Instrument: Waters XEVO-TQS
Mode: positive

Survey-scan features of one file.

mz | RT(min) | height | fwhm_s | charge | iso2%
358.953 | 22.15 | 5.1e6 | 95 | - | -
350.824 | 22.15 | 4.7e6 | 22 | - | -
336.551 | 22.15 | 4.7e6 | 82 | - | -
127.190 | 22.15 | 3.9e6 | 25 | - | -
191.003 | 22.21 | 5.3e6 | 66 | - | -
346.792 | 22.21 | 5.0e6 | 54 | - | -
350.248 | 22.26 | 5.5e6 | 19 | - | -
347.176 | 22.26 | 4.9e6 | 98 | - | -
314.789 | 22.26 | 4.8e6 | 85 | - | -
348.136 | 22.31 | 5.3e6 | 95 | - | -
130.070 | 22.31 | 4.6e6 | 79 | - | -
165.849 | 22.31 | 4.4e6 | 22 | - | -
289.763 | 22.31 | 4.2e6 | 54 | - | -
170.906 | 22.31 | 4.2e6 | 28 | - | -
166.169 | 22.37 | 5.9e6 | 47 | - | -
328.934 | 22.37 | 4.9e6 | 44 | - | -
385.643 | 22.37 | 4.0e6 | 28 | - | -
287.075 | 22.37 | 3.8e6 | 28 | - | -
401.580 | 22.42 | 6.2e6 | 28 | - | -
191.131 | 22.42 | 5.7e6 | 25 | - | -
260.897 | 22.42 | 5.7e6 | 187 | - | -
179.162 | 22.42 | 4.5e6 | 51 | - | -
278.562 | 22.42 | 4.1e6 | 51 | - | -
367.785 | 22.42 | 4.0e6 | 44 | - | -
262.817 | 22.42 | 3.9e6 | 25 | - | -
171.098 | 22.47 | 4.8e6 | 32 | - | -
314.085 | 22.47 | 4.5e6 | 82 | - | -
118.293 | 22.47 | 4.5e6 | 79 | - | -
165.721 | 22.47 | 3.7e6 | 57 | - | -
281.058 | 22.52 | 5.6e6 | 25 | - | -
179.098 | 22.52 | 5.5e6 | 165 | - | -
261.025 | 22.52 | 5.2e6 | 193 | - | -
137.111 | 22.52 | 4.1e6 | 32 | - | -
358.697 | 22.52 | 3.9e6 | 32 | - | -
129.942 | 22.52 | 3.9e6 | 63 | - | -
261.153 | 22.52 | 3.8e6 | 16 | - | -
210.141 | 22.52 | 3.2e6 | 28 | - | -
386.027 | 22.58 | 5.4e6 | 95 | - | -
385.579 | 22.58 | 4.6e6 | 28 | - | -
184.731 | 22.58 | 4.4e6 | 66 | - | -
385.003 | 22.58 | 4.2e6 | 19 | - | -
374.762 | 22.58 | 4.1e6 | 63 | - | -
289.955 | 22.58 | 4.0e6 | 19 | - | -
359.081 | 22.58 | 3.9e6 | 92 | - | -
166.233 | 22.58 | 3.9e6 | 25 | - | -
224.158 | 22.58 | 3.8e6 | 32 | - | -
336.615 | 22.63 | 6.1e6 | 168 | - | -
338.279 | 22.63 | 5.6e6 | 70 | - | -
247.200 | 22.63 | 5.6e6 | 247 | - | -
149.976 | 22.63 | 5.3e6 | 35 | - | -
126.934 | 22.63 | 5.1e6 | 57 | - | -
119.766 | 22.63 | 5.0e6 | 19 | - | -
337.767 | 22.63 | 5.0e6 | 66 | - | -
346.536 | 22.63 | 4.0e6 | 35 | - | -
126.038 | 22.63 | 4.0e6 | 19 | - | -
415.085 | 22.63 | 3.9e6 | 19 | - | -
347.048 | 22.68 | 6.0e6 | 101 | - | -
337.895 | 22.68 | 5.9e6 | 108 | - | -
338.343 | 22.68 | 4.8e6 | 32 | - | -
359.017 | 22.68 | 4.5e6 | 70 | - | -
137.815 | 22.68 | 4.2e6 | 76 | - | -
165.977 | 22.68 | 4.1e6 | 41 | - | -
224.030 | 22.68 | 3.8e6 | 51 | - | -
226.910 | 22.68 | 3.8e6 | 22 | - | -
314.725 | 22.74 | 5.0e6 | 60 | - | -
171.034 | 22.74 | 3.9e6 | 25 | - | -
165.081 | 22.74 | 3.7e6 | 32 | - | -
337.959 | 22.79 | 5.5e6 | 104 | - | -
358.633 | 22.79 | 4.6e6 | 32 | - | -
165.913 | 22.79 | 4.6e6 | 73 | - | -
191.131 | 22.79 | 4.2e6 | 19 | - | -
166.041 | 22.79 | 4.1e6 | 66 | - | -
170.778 | 22.79 | 4.0e6 | 32 | - | -
127.126 | 22.84 | 6.0e6 | 66 | - | -
347.944 | 22.84 | 5.5e6 | 44 | - | -
386.155 | 22.84 | 4.6e6 | 47 | - | -
280.098 | 22.84 | 4.3e6 | 60 | - | -
260.833 | 22.84 | 4.1e6 | 95 | - | -
347.240 | 22.84 | 4.0e6 | 63 | - | -
302.948 | 22.84 | 3.9e6 | 22 | - | -
402.220 | 22.84 | 3.9e6 | 38 | - | -
337.703 | 22.84 | 3.9e6 | 54 | - | -
302.692 | 22.84 | 3.4e6 | 28 | - | -
190.683 | 22.84 | 3.4e6 | 19 | - | -
385.643 | 22.89 | 5.0e6 | 66 | - | -
294.692 | 22.89 | 5.0e6 | 38 | - | -
313.317 | 22.89 | 4.4e6 | 73 | - | -
348.072 | 22.89 | 3.8e6 | 32 | - | -
139.863 | 22.89 | 3.7e6 | 25 | - | -
386.219 | 22.95 | 4.8e6 | 41 | - | -
302.884 | 22.95 | 3.7e6 | 32 | - | -
349.544 | 23.00 | 5.2e6 | 161 | - | -
124.630 | 23.00 | 4.7e6 | 82 | - | -
330.534 | 23.00 | 4.5e6 | 32 | - | -
289.891 | 23.00 | 4.5e6 | 47 | - | -
260.961 | 23.00 | 4.0e6 | 89 | - | -
375.082 | 23.00 | 4.0e6 | 19 | - | -
434.863 | 23.00 | 3.6e6 | 25 | - | -
170.906 | 23.00 | 3.5e6 | 19 | - | -
138.135 | 23.05 | 4.5e6 | 32 | - | -
358.697 | 23.05 | 3.8e6 | 35 | - | -
117.653 | 23.10 | 4.6e6 | 85 | - | -
246.624 | 23.10 | 4.5e6 | 57 | - | -
211.933 | 23.10 | 3.4e6 | 19 | - | -
374.890 | 23.16 | 5.0e6 | 79 | - | -
178.906 | 23.16 | 4.8e6 | 73 | - | -
190.811 | 23.16 | 4.5e6 | 70 | - | -
145.176 | 23.16 | 4.2e6 | 54 | - | -
119.894 | 23.16 | 4.2e6 | 79 | - | -
137.943 | 23.16 | 3.8e6 | 22 | - | -
127.062 | 23.21 | 4.6e6 | 51 | - | -
330.598 | 23.21 | 4.1e6 | 70 | - | -
286.947 | 23.21 | 4.0e6 | 25 | - | -
136.983 | 23.21 | 3.8e6 | 32 | - | -
184.923 | 23.26 | 4.6e6 | 54 | - | -
280.034 | 23.26 | 3.9e6 | 25 | - | -
367.977 | 23.26 | 3.7e6 | 66 | - | -
144.728 | 23.32 | 6.4e6 | 221 | - | -
137.047 | 23.32 | 4.8e6 | 66 | - | -
279.906 | 23.32 | 4.4e6 | 85 | - | -
314.661 | 23.32 | 4.2e6 | 44 | - | -
359.209 | 23.32 | 4.0e6 | 28 | - | -
126.934 | 23.37 | 4.9e6 | 57 | - | -
384.875 | 23.37 | 4.6e6 | 47 | - | -
120.022 | 23.37 | 4.5e6 | 73 | - | -
165.849 | 23.37 | 4.1e6 | 57 | - | -
226.910 | 23.37 | 3.9e6 | 41 | - | -
211.997 | 23.42 | 4.5e6 | 41 | - | -
287.011 | 23.42 | 4.4e6 | 32 | - | -
265.185 | 23.42 | 4.1e6 | 22 | - | -
351.912 | 23.42 | 4.0e6 | 51 | - | -
313.829 | 23.42 | 3.9e6 | 32 | - | -
290.019 | 23.42 | 3.7e6 | 25 | - | -
313.701 | 23.47 | 4.4e6 | 32 | - | -
184.987 | 23.53 | 4.9e6 | 120 | - | -
137.111 | 23.53 | 4.1e6 | 32 | - | -
178.714 | 23.53 | 3.3e6 | 32 | - | -
290.147 | 23.58 | 4.1e6 | 25 | - | -
127.062 | 23.58 | 4.0e6 | 41 | - | -
216.989 | 23.58 | 3.7e6 | 19 | - | -
246.560 | 23.58 | 3.3e6 | 25 | - | -
279.266 | 23.63 | 5.4e6 | 70 | - | -
338.343 | 23.63 | 4.8e6 | 28 | - | -
358.953 | 23.63 | 4.4e6 | 47 | - | -
217.053 | 23.63 | 3.9e6 | 44 | - | -
346.728 | 23.68 | 5.7e6 | 51 | - | -
264.737 | 23.68 | 4.4e6 | 57 | - | -
346.536 | 23.68 | 4.0e6 | 54 | - | -
329.062 | 23.68 | 3.9e6 | 19 | - | -
385.067 | 23.68 | 3.8e6 | 22 | - | -
363.497 | 23.68 | 3.7e6 | 22 | - | -
315.237 | 23.68 | 3.7e6 | 25 | - | -
338.279 | 23.74 | 5.0e6 | 28 | - | -
165.977 | 23.74 | 4.9e6 | 25 | - | -
385.963 | 23.74 | 4.4e6 | 54 | - | -
348.008 | 23.74 | 4.2e6 | 47 | - | -
178.906 | 23.74 | 3.8e6 | 22 | - | -
303.012 | 23.74 | 3.7e6 | 28 | - | -
136.855 | 23.79 | 5.1e6 | 51 | - | -
280.674 | 23.79 | 4.2e6 | 47 | - | -
375.082 | 23.79 | 4.2e6 | 54 | - | -
264.929 | 23.79 | 3.8e6 | 25 | - | -
147.096 | 23.79 | 3.6e6 | 25 | - | -
279.714 | 23.79 | 3.6e6 | 25 | - | -
166.937 | 23.79 | 3.5e6 | 25 | - | -
375.146 | 23.84 | 5.2e6 | 25 | - | -
302.948 | 23.84 | 5.0e6 | 19 | - | -
153.944 | 23.84 | 4.1e6 | 38 | - | -
280.098 | 23.84 | 3.8e6 | 22 | - | -
375.018 | 23.84 | 3.7e6 | 35 | - | -
288.867 | 23.84 | 3.5e6 | 25 | - | -
223.902 | 23.90 | 4.7e6 | 44 | - | -
165.785 | 23.90 | 4.7e6 | 60 | - | -
166.169 | 23.90 | 4.1e6 | 28 | - | -
165.913 | 23.95 | 5.1e6 | 28 | - | -
374.954 | 23.95 | 4.2e6 | 28 | - | -
290.083 | 23.95 | 4.1e6 | 41 | - | -
120.150 | 24.00 | 4.8e6 | 35 | - | -
211.805 | 24.00 | 3.8e6 | 22 | - | -
330.598 | 24.00 | 3.7e6 | 28 | - | -
281.187 | 24.05 | 4.6e6 | 101 | - | -
313.829 | 24.05 | 4.3e6 | 28 | - | -
226.398 | 24.05 | 3.9e6 | 47 | - | -
264.801 | 24.05 | 3.8e6 | 28 | - | -
166.041 | 24.11 | 4.4e6 | 35 | - | -
148.568 | 24.11 | 4.2e6 | 28 | - | -
191.195 | 24.11 | 3.7e6 | 44 | - | -
145.112 | 24.16 | 4.5e6 | 60 | - | -
231.007 | 24.16 | 4.2e6 | 38 | - | -
287.011 | 24.16 | 4.1e6 | 35 | - | -
210.141 | 24.16 | 4.1e6 | 44 | - | -
359.209 | 24.16 | 4.0e6 | 28 | - | -
415.021 | 24.16 | 3.8e6 | 35 | - | -
264.993 | 24.21 | 4.9e6 | 54 | - | -
124.630 | 24.21 | 4.3e6 | 47 | - | -
278.562 | 24.21 | 4.2e6 | 25 | - | -
144.600 | 24.26 | 4.4e6 | 117 | - | -
140.055 | 24.26 | 3.8e6 | 28 | - | -
260.769 | 24.32 | 5.5e6 | 85 | - | -
401.452 | 24.32 | 4.1e6 | 35 | - | -
384.939 | 24.32 | 4.0e6 | 22 | - | -
167.193 | 24.32 | 3.6e6 | 19 | - | -
290.019 | 24.37 | 6.4e6 | 25 | - | -
368.105 | 24.37 | 4.3e6 | 41 | - | -
226.846 | 24.37 | 4.0e6 | 32 | - | -
165.785 | 24.37 | 3.5e6 | 22 | - | -
365.161 | 24.37 | 3.4e6 | 25 | - | -
164.825 | 24.42 | 5.0e6 | 19 | - | -
126.870 | 24.42 | 4.2e6 | 28 | - | -
331.239 | 24.42 | 4.1e6 | 32 | - | -
348.136 | 24.42 | 3.9e6 | 28 | - | -
164.761 | 24.42 | 3.7e6 | 32 | - | -
359.081 | 24.48 | 4.4e6 | 28 | - | -
209.757 | 24.48 | 4.2e6 | 28 | - | -
228.190 | 24.48 | 3.6e6 | 22 | - | -
329.894 | 24.48 | 3.5e6 | 22 | - | -
351.784 | 24.53 | 4.5e6 | 22 | - | -
358.697 | 24.53 | 4.0e6 | 16 | - | -
260.705 | 24.53 | 3.4e6 | 25 | - | -
265.057 | 24.58 | 4.8e6 | 44 | - | -
179.034 | 24.58 | 3.5e6 | 22 | - | -
348.008 | 24.58 | 3.5e6 | 38 | - | -
279.970 | 24.58 | 3.4e6 | 19 | - | -
139.927 | 24.63 | 4.0e6 | 73 | - | -
190.811 | 24.69 | 6.4e6 | 22 | - | -
118.293 | 24.69 | 4.5e6 | 54 | - | -
274.466 | 24.69 | 3.7e6 | 22 | - | -
289.763 | 24.69 | 3.1e6 | 19 | - | -
